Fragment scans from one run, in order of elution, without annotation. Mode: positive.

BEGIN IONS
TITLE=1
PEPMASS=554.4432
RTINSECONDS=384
83.0492 9
102.0908 23
103.0928 11
111.8745 9
115.0362 24
124.1217 12
133.0414 9
146.8493 8
161.0734 9
165.0229 10
181.0098 8
182.9134 10
183.1019 10
204.9457 8
220.9437 18
245.0745 10
259.2325 9
283.2605 40
283.9755 12
284.2598 34
285.2683 8
327.8420 10
340.3186 100
340.4042 10
341.3196 43
341.3891 9
341.9336 8
342.3320 9
368.1480 9
423.4034 12
468.4374 8
483.2379 9
511.3579 9
516.2440 9
551.6205 8
552.3688 9
END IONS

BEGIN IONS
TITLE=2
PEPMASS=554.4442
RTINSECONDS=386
102.0906 28
115.0334 13
116.0389 14
123.1163 14
126.9867 13
128.1107 12
129.8875 11
146.1049 12
152.1127 12
164.8337 11
196.7824 15
240.8212 12
261.0913 12
266.1131 11
281.7460 12
283.2610 100
284.2673 34
289.0695 12
300.2758 11
314.1880 14
326.2941 14
331.2275 12
334.9399 12
337.0304 12
340.1252 11
340.3209 78
341.3226 25
363.3632 16
366.3629 12
421.0598 12
422.3975 11
464.8299 14
465.1604 11
551.3505 16
552.0460 20
552.4435 12
END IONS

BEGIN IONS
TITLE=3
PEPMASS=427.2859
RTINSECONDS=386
60.0269 45
88.0824 55
92.0566 48
121.0643 61
123.0764 65
123.1162 66
129.0631 48
133.1104 48
145.0914 45
147.1244 63
155.0802 57
172.1266 45
173.1334 51
175.1533 53
183.1230 47
189.0449 75
195.1211 100
196.1185 53
201.1283 53
202.0948 45
206.1045 54
209.1347 46
210.1356 63
212.8507 65
220.1692 54
221.1183 46
253.1500 83
262.0345 52
262.1312 60
263.1279 66
267.1759 83
268.1822 71
294.1917 47
311.1880 48
324.9975 57
407.3121 54
END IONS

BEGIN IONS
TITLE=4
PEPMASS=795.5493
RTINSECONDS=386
162.8973 10
198.1809 10
226.9415 12
239.1192 15
242.8361 10
301.1317 11
328.1051 12
344.1971 10
354.9254 12
371.1481 10
371.1865 13
378.8645 11
404.9375 10
413.0685 10
421.1619 13
423.7720 10
468.4415 14
474.8346 12
481.3408 11
491.0927 13
497.8244 11
506.8490 10
525.3511 10
531.8813 11
543.9202 10
546.8812 10
548.7586 14
588.2900 10
609.3055 12
625.6365 12
645.1274 18
677.3595 10
681.4200 13
699.2383 10
793.5224 13
795.5399 100
END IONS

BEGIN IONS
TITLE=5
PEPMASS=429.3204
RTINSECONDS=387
95.0890 7
102.0960 11
104.0643 10
107.0848 8
115.0355 8
119.0861 9
121.0949 7
123.1206 10
140.1451 11
145.0435 8
145.0938 9
158.0889 7
163.1464 8
168.0822 8
180.8197 8
183.1072 9
197.1204 9
214.1711 9
221.8203 9
224.9200 10
244.8346 9
267.1759 13
276.1546 7
283.1543 8
298.2443 9
308.9217 8
315.1942 9
319.9365 7
328.1808 8
333.6953 11
381.1693 9
394.3734 8
405.2259 9
405.3582 8
424.8092 8
429.3165 100
END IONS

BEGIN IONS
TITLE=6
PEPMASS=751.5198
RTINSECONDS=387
102.0900 5
129.9874 6
221.9300 4
291.9429 5
303.1833 4
311.2419 4
312.1134 6
322.1190 5
325.9598 4
341.1758 3
373.7602 3
379.2171 5
441.1973 4
456.7633 5
472.1190 3
528.7462 4
569.3185 6
570.4493 3
570.6823 3
576.4214 4
580.2699 5
582.3094 7
607.1163 4
637.3957 6
653.1702 5
681.4282 4
685.0635 4
686.7255 3
691.4653 3
711.3801 3
712.4180 5
747.2134 4
747.5018 6
749.5602 4
749.7564 4
751.5147 100
END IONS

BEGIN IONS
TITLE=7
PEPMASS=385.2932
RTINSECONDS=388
144.0767 17
156.0981 17
161.0684 14
167.0670 13
167.9248 15
171.1045 17
186.9300 15
192.8569 13
212.1224 18
219.1279 13
222.1673 15
222.8501 10
231.0537 14
238.2858 12
238.9222 18
240.1421 20
264.8807 17
265.8924 15
266.9937 15
268.1887 17
268.2180 20
271.2057 18
283.9989 15
305.1377 13
320.7914 14
321.1053 4
331.1731 14
348.1262 18
353.2101 10
361.0487 6
369.2792 15
383.1614 15
385.2885 100
END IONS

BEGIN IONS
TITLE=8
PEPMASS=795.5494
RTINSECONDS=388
141.9866 83
206.0956 67
259.9477 76
299.1937 87
302.1515 67
309.8705 70
313.1304 67
371.1903 83
373.1832 46
373.7294 70
374.8615 22
388.8512 89
440.7459 100
440.8504 67
442.8335 46
443.8141 63
462.8366 69
468.8552 59
479.7482 89
487.4517 87
494.0966 50
504.8926 65
532.5792 37
559.9211 48
567.7429 30
570.7299 39
586.9294 69
599.1048 37
613.4296 59
614.9983 78
621.4070 57
676.0754 59
686.9349 46
700.8814 50
END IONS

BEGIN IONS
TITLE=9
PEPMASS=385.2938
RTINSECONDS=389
55.0546 11
114.9480 9
133.0988 10
136.0705 12
138.1331 5
153.9446 8
161.1796 11
173.9384 16
189.0203 15
199.0533 12
200.1050 8
213.0424 13
215.0137 9
227.8248 16
243.1651 11
254.1114 9
260.0632 10
267.1011 13
272.1735 11
273.1496 6
277.0882 6
282.1872 5
282.2173 4
298.9631 5
310.2000 10
311.2982 11
342.2281 8
343.2451 10
347.0204 6
347.1984 4
385.2888 100
END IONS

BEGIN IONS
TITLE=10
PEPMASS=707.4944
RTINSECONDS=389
163.0295 2
213.8799 2
214.9612 2
227.0084 2
241.9158 2
321.9761 2
332.1156 2
339.8719 2
341.2530 2
376.2617 2
390.0099 2
399.3257 2
406.2082 2
410.1893 2
453.2889 2
505.2595 2
520.2222 2
556.7137 2
564.2672 2
577.8560 3
588.4301 2
592.2892 3
607.3469 2
617.4886 2
621.0846 2
628.9067 2
652.1584 3
656.2923 2
660.7103 2
664.4966 2
671.3741 2
683.6420 2
684.7406 2
704.4376 2
705.6531 2
707.4908 100
END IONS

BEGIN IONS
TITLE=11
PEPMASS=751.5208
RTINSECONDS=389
205.1167 18
249.1828 11
309.2122 15
316.0925 13
321.1588 15
321.2425 17
323.2345 11
325.1841 11
342.8359 14
345.2356 19
350.0972 16
358.0107 11
359.0131 12
368.3457 12
389.8842 12
414.8018 15
415.2072 14
422.3719 12
425.1416 16
426.1477 15
451.2713 17
465.1690 15
467.3437 16
467.7870 12
502.1906 12
510.2917 14
522.7312 17
530.8628 12
569.0479 12
569.2900 14
569.3518 17
597.0361 13
637.4108 13
683.3975 13
744.0992 13
751.5178 100
END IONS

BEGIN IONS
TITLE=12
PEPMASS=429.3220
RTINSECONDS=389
97.0633 61
109.0638 100
119.0854 40
123.0776 46
128.0656 30
131.0817 27
135.0748 30
135.1148 30
143.0832 50
145.0996 81
147.1160 70
155.0833 36
157.1041 51
159.1131 36
161.1295 32
169.0994 67
171.1165 64
172.1204 33
173.1288 41
175.1481 75
185.1325 33
211.1461 37
213.1606 41
214.1612 30
223.1435 37
235.1552 28
237.1634 34
243.2116 33
253.1948 84
255.1774 33
270.1905 51
271.2020 86
271.2286 47
277.1964 31
295.2071 44
313.2135 30
END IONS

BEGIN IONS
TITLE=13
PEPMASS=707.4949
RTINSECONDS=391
111.1116 9
117.0725 8
151.1055 9
171.1149 8
186.1280 9
195.0857 9
196.0543 7
221.1449 8
229.8903 9
247.9338 7
259.9508 7
262.1730 7
270.2559 7
278.2091 8
279.1664 7
279.2126 8
282.9533 9
332.9721 8
355.2179 8
380.2488 8
389.1731 7
389.6872 7
438.0631 7
441.2600 7
467.2393 9
470.7706 8
471.7730 12
473.2008 7
479.3210 8
486.0903 7
490.7663 8
578.7605 8
585.1417 8
663.1785 7
704.3740 7
707.4891 100
END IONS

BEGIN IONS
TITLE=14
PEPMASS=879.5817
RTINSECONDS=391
335.1960 27
336.1999 5
353.2052 4
451.2799 100
452.2828 29
453.2866 3
469.2881 4
END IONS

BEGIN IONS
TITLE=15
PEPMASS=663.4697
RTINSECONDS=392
107.0868 3
155.0349 3
159.1173 3
192.0561 3
199.0139 3
219.1366 2
231.1725 2
232.1622 3
235.1926 3
239.0759 2
271.2002 4
313.0351 3
313.2025 4
332.1479 3
332.1847 4
332.6861 4
363.0822 3
377.1770 2
383.1429 3
393.2040 2
405.0734 2
415.8926 3
439.1970 3
461.1208 3
467.2445 6
469.2454 2
472.2484 2
481.2569 6
485.2536 5
487.2712 3
489.3164 4
497.3268 3
516.4878 3
637.0837 3
661.8984 3
663.4620 100
END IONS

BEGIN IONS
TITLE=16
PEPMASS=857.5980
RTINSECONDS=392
109.0623 15
111.0813 13
119.9172 10
123.0788 16
139.8906 9
148.1255 10
157.1047 10
163.1158 10
171.1200 10
175.1514 15
177.1290 14
187.1449 11
188.1551 16
212.1542 13
221.1276 10
231.1720 28
251.1799 11
253.1940 19
269.1904 19
270.1846 15
271.2040 73
272.2067 10
277.1855 12
288.8832 10
295.1975 11
296.2044 22
313.2142 100
314.2143 50
315.2166 13
366.8733 10
429.2984 66
430.3033 26
435.0727 9
451.2728 9
470.3343 9
640.4464 10
END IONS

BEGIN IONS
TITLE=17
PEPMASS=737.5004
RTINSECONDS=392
92.8834 9
116.8658 9
159.1090 9
164.9870 10
166.1908 12
207.1025 13
222.1582 11
233.0303 11
238.9467 13
246.8536 10
248.0057 10
262.9179 19
291.1203 8
292.9229 9
305.2487 9
309.2005 100
310.2038 27
311.2070 18
311.2909 8
312.1659 9
313.2077 9
327.9498 10
332.1879 11
335.1874 9
388.1722 10
415.1785 8
420.0432 9
432.1839 9
451.2874 9
509.3655 9
614.4550 10
649.0661 10
705.4622 9
707.4778 9
735.5071 8
737.4900 18
END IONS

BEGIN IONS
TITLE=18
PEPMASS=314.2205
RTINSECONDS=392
91.0529 21
93.0676 22
97.0623 23
109.0601 48
109.1003 30
119.0665 26
119.0817 100
122.0561 23
122.0979 22
123.0775 44
131.0821 26
132.0880 24
133.0981 23
143.0856 43
145.0972 37
149.0960 22
155.0355 23
156.0899 28
157.0991 23
161.0859 21
161.1338 22
164.0271 29
170.1034 25
170.9924 25
179.0841 25
181.0998 21
183.1125 21
191.0588 24
198.1163 32
212.1455 24
213.1584 24
229.1604 29
255.1702 30
271.2012 28
272.2003 54
295.2029 23
END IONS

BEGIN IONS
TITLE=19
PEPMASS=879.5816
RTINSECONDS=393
143.0393 17
233.9065 17
240.2039 15
282.9702 14
287.9134 13
314.8376 16
317.1338 14
318.8907 17
334.2337 15
335.1957 19
336.2064 15
353.2139 14
354.1984 13
355.2068 18
384.8231 13
405.0819 13
423.9648 16
440.1655 13
451.2803 100
451.3298 17
452.1217 18
452.2794 44
452.8499 12
453.2692 13
455.4033 13
457.3848 12
469.2841 17
470.3089 12
486.8237 19
509.5548 19
566.3212 16
588.7345 12
612.4197 15
637.7126 18
793.0880 14
841.1252 12
END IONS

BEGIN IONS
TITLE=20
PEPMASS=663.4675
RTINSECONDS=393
98.0286 8
112.0810 9
168.0513 9
221.1095 8
234.1440 11
236.0881 9
236.8532 8
237.1045 7
237.1505 9
247.2011 10
282.0368 8
292.8926 6
309.2088 8
310.7331 9
312.8418 7
327.0636 8
343.2083 7
376.7794 7
384.1206 9
427.0975 7
427.4390 7
440.2030 11
461.3094 8
475.8198 11
512.3397 8
518.4942 6
544.4312 8
559.0880 11
594.0248 6
608.3923 7
626.3489 10
632.7662 10
649.2291 7
661.4055 6
661.4475 7
663.4622 100
END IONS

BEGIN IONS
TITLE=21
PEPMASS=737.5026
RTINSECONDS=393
111.0404 16
129.0948 11
133.0805 16
144.0433 13
181.1009 13
182.1148 10
200.1526 13
221.0237 16
221.1539 13
222.1555 11
276.0654 13
286.0623 12
290.7811 11
306.2584 11
307.1926 11
309.2025 100
309.2508 11
310.1194 11
310.2031 44
311.2192 13
312.2222 14
312.2310 13
335.1805 11
357.9016 11
361.8170 13
378.1831 12
415.2276 14
452.2783 11
456.7805 11
461.2666 11
485.8405 12
504.7274 12
550.4620 11
565.4122 12
735.4647 12
737.5029 18
END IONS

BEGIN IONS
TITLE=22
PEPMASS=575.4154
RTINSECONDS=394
116.0990 2
149.1351 2
159.1117 2
168.0487 2
181.9322 2
228.2126 3
233.9369 2
247.2042 2
249.1012 2
278.0200 2
291.1478 3
296.1821 2
299.1801 3
302.1066 2
309.2123 2
320.0576 2
340.6504 2
355.2256 2
358.8398 2
361.7072 2
362.1692 2
375.7177 2
393.2114 2
394.2115 2
397.7563 3
444.6743 2
460.8350 2
461.7284 2
465.1391 3
469.9420 2
473.5085 4
474.0934 3
477.4493 2
506.1459 2
572.6384 3
575.4114 100
END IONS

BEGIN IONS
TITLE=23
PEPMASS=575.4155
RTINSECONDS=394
97.0968 2
120.0853 2
127.0340 2
157.1621 2
166.9953 2
237.1324 2
245.2587 2
246.0542 2
247.7274 2
260.1246 2
266.0226 2
286.7430 2
288.2752 2
290.8697 2
323.2100 2
330.6595 2
340.2248 2
349.1859 2
376.2584 2
393.0312 2
393.2069 4
394.1863 3
442.2438 2
449.9242 2
451.2466 2
477.5412 2
487.3734 2
494.8587 2
504.4106 2
533.3843 2
535.1969 2
538.4158 2
554.1439 2
572.2963 2
572.9536 2
575.4105 100
END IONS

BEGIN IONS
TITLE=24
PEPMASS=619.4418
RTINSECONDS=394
117.0964 5
172.8562 3
193.0812 5
293.2542 3
309.2021 4
310.2039 3
312.8809 4
328.8848 4
329.2368 4
332.2285 5
341.8863 4
375.8879 3
384.7650 4
390.4077 3
430.8329 4
437.2477 4
438.4389 4
449.8735 3
455.8287 5
467.2928 3
474.9091 4
487.3227 4
491.3670 4
513.6026 4
528.4541 5
529.3101 4
529.7131 4
553.0621 4
555.8367 4
561.6754 3
571.1588 4
574.3455 3
577.3690 5
590.2284 3
606.5387 3
619.4380 100
END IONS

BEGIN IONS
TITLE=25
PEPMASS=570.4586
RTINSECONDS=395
102.0891 51
103.0921 24
123.1164 18
133.0877 26
146.8978 26
166.1450 18
175.0139 22
177.1030 28
207.0314 19
227.1827 28
233.0491 24
235.0894 22
265.1566 23
273.2652 23
289.0835 19
297.2865 26
301.1494 23
311.2969 62
312.3002 21
319.3747 20
341.2352 20
345.1658 26
352.1939 18
354.3187 20
368.3495 100
369.3570 23
370.3647 31
372.9070 23
380.8396 19
394.3693 56
422.7612 24
441.3318 23
444.3476 18
516.0820 23
560.9869 19
568.2277 22
END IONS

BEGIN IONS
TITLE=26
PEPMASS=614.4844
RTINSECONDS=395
143.0728 85
220.8878 56
240.1178 62
249.1580 52
251.9367 69
256.1783 52
257.9463 74
277.2145 79
280.8551 77
285.8809 61
298.1554 44
309.2196 100
311.2819 56
312.3038 66
313.2366 90
321.0380 67
327.8245 56
330.2543 57
331.1845 57
341.8789 54
371.2369 52
375.9612 56
397.2647 57
408.8648 66
429.7635 46
476.7586 74
512.1287 95
514.5955 84
566.6393 49
567.2744 44
575.4527 62
580.9951 52
599.3494 48
611.1553 51
612.4057 56
612.8146 62
END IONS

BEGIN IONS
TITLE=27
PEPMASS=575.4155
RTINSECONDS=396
103.0577 3
120.0918 4
141.9797 3
189.0478 3
190.0124 3
193.9117 3
223.9600 3
239.0825 3
265.0430 3
271.0814 3
282.2075 3
292.2425 3
296.1857 4
313.2892 4
363.2231 4
382.8774 3
383.2280 3
393.2133 4
403.2054 3
407.3365 4
408.2731 3
435.0278 3
449.4975 4
459.0424 3
469.5066 4
471.8427 3
476.5106 3
479.2910 3
486.5956 3
513.2595 3
514.6538 3
544.1343 3
555.4422 4
572.2054 3
573.6394 4
575.4095 100
END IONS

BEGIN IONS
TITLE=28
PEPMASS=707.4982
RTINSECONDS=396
115.0762 42
151.0714 29
178.0789 34
242.9294 31
271.1731 21
281.1920 34
281.8264 40
306.8649 39
307.2556 34
311.0948 40
319.2358 37
336.7969 21
352.0891 35
368.0948 28
385.1553 28
392.8574 25
449.9027 24
451.2885 35
457.7597 24
463.8353 38
477.0321 34
490.7315 25
518.1184 30
518.6849 25
520.1954 33
575.4141 22
576.6992 35
578.1819 26
580.7500 45
589.9959 23
590.9149 33
648.8694 29
665.4364 27
705.4158 25
705.4808 37
707.4969 100
END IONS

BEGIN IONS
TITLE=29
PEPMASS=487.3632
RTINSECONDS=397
91.0207 5
130.0078 4
147.8157 5
158.0139 6
161.1164 4
187.8591 4
189.0191 4
219.0190 7
225.1141 4
228.1343 5
251.1156 4
285.9343 5
297.8457 3
322.7695 4
326.3050 5
326.3445 4
332.8596 3
337.7836 4
345.1024 4
350.0488 5
375.2740 4
424.8872 4
435.4219 3
451.9565 5
462.2802 5
476.3278 5
481.4282 4
482.2408 6
485.7877 5
487.3590 100
END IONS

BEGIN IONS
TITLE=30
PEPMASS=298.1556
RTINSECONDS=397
58.0109 5
99.0461 14
105.0616 33
130.0645 43
131.0812 32
135.1226 50
136.0502 100
154.0706 42
173.0732 59
174.9005 52
183.1073 48
184.1133 27
184.8919 48
184.9379 35
187.0933 56
198.1333 42
198.2146 8
199.0685 47
200.8603 45
211.1206 24
214.0779 47
227.1318 30
233.1399 30
234.9151 32
237.1381 32
241.0931 52
242.0881 37
243.0937 47
266.1943 36
296.2197 28
298.1581 28
END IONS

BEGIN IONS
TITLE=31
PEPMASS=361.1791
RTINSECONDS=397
85.9694 14
89.8981 9
105.0705 22
119.0796 22
132.8624 13
133.0641 100
134.0696 32
157.0820 21
158.9259 14
211.1062 17
234.9975 20
238.2121 24
268.2930 21
302.1792 27
318.1909 11
323.2417 12
328.2097 22
340.3234 10
359.2333 22
END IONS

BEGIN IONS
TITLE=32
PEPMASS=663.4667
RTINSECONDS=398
154.1027 13
154.1200 18
157.0720 19
163.0371 26
227.9450 18
282.3210 16
307.1820 14
329.9428 14
330.7749 22
331.2239 18
334.8161 24
335.1950 15
339.2374 26
346.7906 12
349.1705 15
372.2418 13
376.1729 15
376.3119 16
378.1869 16
400.2451 12
404.2770 15
408.3612 19
410.9556 16
415.7306 12
421.8975 12
439.2054 18
456.8400 20
458.3728 15
470.3908 17
496.6794 14
531.1839 14
534.1468 15
550.2424 15
619.4736 19
627.1061 23
663.4594 100
END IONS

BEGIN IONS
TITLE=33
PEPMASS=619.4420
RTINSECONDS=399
112.0494 7
168.8004 7
196.1101 5
215.8580 7
242.1141 6
273.1431 7
300.9108 6
314.1951 6
326.9777 7
330.8799 11
342.0809 6
362.1691 5
369.2258 9
374.0104 8
378.8104 6
392.8453 5
397.3118 5
409.4963 4
418.9592 7
423.7393 7
426.3368 5
453.7058 5
462.1776 5
476.7189 9
479.2166 7
505.1075 10
510.2829 6
544.8770 4
589.7393 6
611.8140 5
615.0775 6
617.5530 6
617.8894 3
619.4357 100
END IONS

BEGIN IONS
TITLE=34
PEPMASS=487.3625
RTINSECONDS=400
109.1004 10
128.9569 12
130.9923 9
133.1080 13
163.1469 8
171.0550 13
195.0885 11
220.9319 6
228.8895 8
229.8361 4
273.1727 9
298.9184 16
299.6897 9
306.8542 11
309.2052 9
310.1754 13
330.8038 11
344.2563 9
354.2733 11
371.0984 8
371.1597 12
387.9726 8
426.3203 8
432.3125 10
471.0817 12
483.0804 6
485.1080 7
485.3360 13
487.3568 100
END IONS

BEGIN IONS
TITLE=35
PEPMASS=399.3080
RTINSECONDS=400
95.0793 12
119.0861 13
123.1162 16
142.9325 11
151.0052 10
175.1454 11
178.1585 9
182.9726 14
189.0066 20
193.1584 11
200.1106 9
202.7802 10
217.1056 10
223.0968 5
223.1177 5
238.1875 3
238.7408 3
249.8556 17
278.9733 9
283.2649 7
303.1800 14
313.1798 11
322.8661 13
339.2191 8
355.1655 11
359.2168 9
372.3417 14
373.0179 12
396.2571 11
399.3056 100
END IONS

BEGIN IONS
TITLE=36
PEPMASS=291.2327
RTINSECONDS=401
61.9466 22
95.0444 17
100.9669 7
107.0725 14
117.0704 20
122.0935 21
123.1030 20
133.0024 24
137.9881 18
143.1203 25
144.9525 14
145.1035 35
146.0641 25
150.0821 13
161.0985 17
163.0575 25
169.7897 14
174.0960 25
175.1165 28
178.8819 20
179.0204 11
179.1034 100
179.1962 8
197.8589 28
202.8427 20
219.1398 34
228.1405 28
249.1860 21
259.0436 23
262.1313 10
278.1529 18
279.1164 33
289.1813 17
END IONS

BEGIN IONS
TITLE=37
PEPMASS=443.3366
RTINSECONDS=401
123.0787 10
149.1254 10
154.9515 9
167.1057 11
172.0640 10
175.0138 8
181.0501 9
214.8708 8
246.0914 8
262.0782 1
263.1829 9
266.8118 10
281.1785 7
283.2616 10
285.2516 7
296.7202 9
297.1832 6
298.2204 8
313.1975 7
328.9711 6
330.1852 10
338.2558 6
345.2616 7
376.0612 7
388.2119 9
395.3307 6
438.7636 10
439.9276 2
440.2658 12
441.3397 7
443.3325 100
END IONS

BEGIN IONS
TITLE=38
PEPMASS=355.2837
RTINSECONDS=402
107.0911 20
118.9841 22
241.0561 18
268.1106 12
269.1349 17
297.1421 21
304.1304 22
313.2046 17
324.3270 21
333.0268 11
338.3400 18
350.3730 14
353.2664 21
355.2797 100
END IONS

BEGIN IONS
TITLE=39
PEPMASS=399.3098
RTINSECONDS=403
102.0918 100
122.0981 85
125.0830 69
139.1104 100
144.0123 59
145.0963 59
147.1124 78
157.1844 69
170.0933 61
170.8860 65
178.1161 63
179.1136 63
179.9617 63
184.9813 65
188.0884 59
205.0855 70
209.0120 69
217.8630 72
221.1096 72
224.1417 76
231.0720 91
241.1581 91
279.2556 76
302.2416 72
306.1470 54
312.2261 74
327.7485 85
328.2423 87
339.1863 57
354.3109 94
368.3392 83
378.8067 76
383.1812 87
384.2885 57
385.3310 100
392.6522 61
END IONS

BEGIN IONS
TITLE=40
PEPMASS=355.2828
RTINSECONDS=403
99.0620 15
114.9758 18
126.8993 22
141.9773 24
148.1184 32
155.0060 30
173.0943 27
174.9875 17
177.1664 14
181.0983 35
197.1010 20
212.0704 37
215.1715 36
299.1698 17
310.9332 3
313.1095 43
342.1141 36
342.2283 25
345.0065 25
353.1243 22
355.2821 100
END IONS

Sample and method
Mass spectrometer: maXis
Study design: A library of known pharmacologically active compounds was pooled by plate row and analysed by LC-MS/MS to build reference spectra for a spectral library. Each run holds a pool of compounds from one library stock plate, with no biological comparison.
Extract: methanol
Run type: standard
Dose: 10 µM
Data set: NIH Pharmacologically Active Library
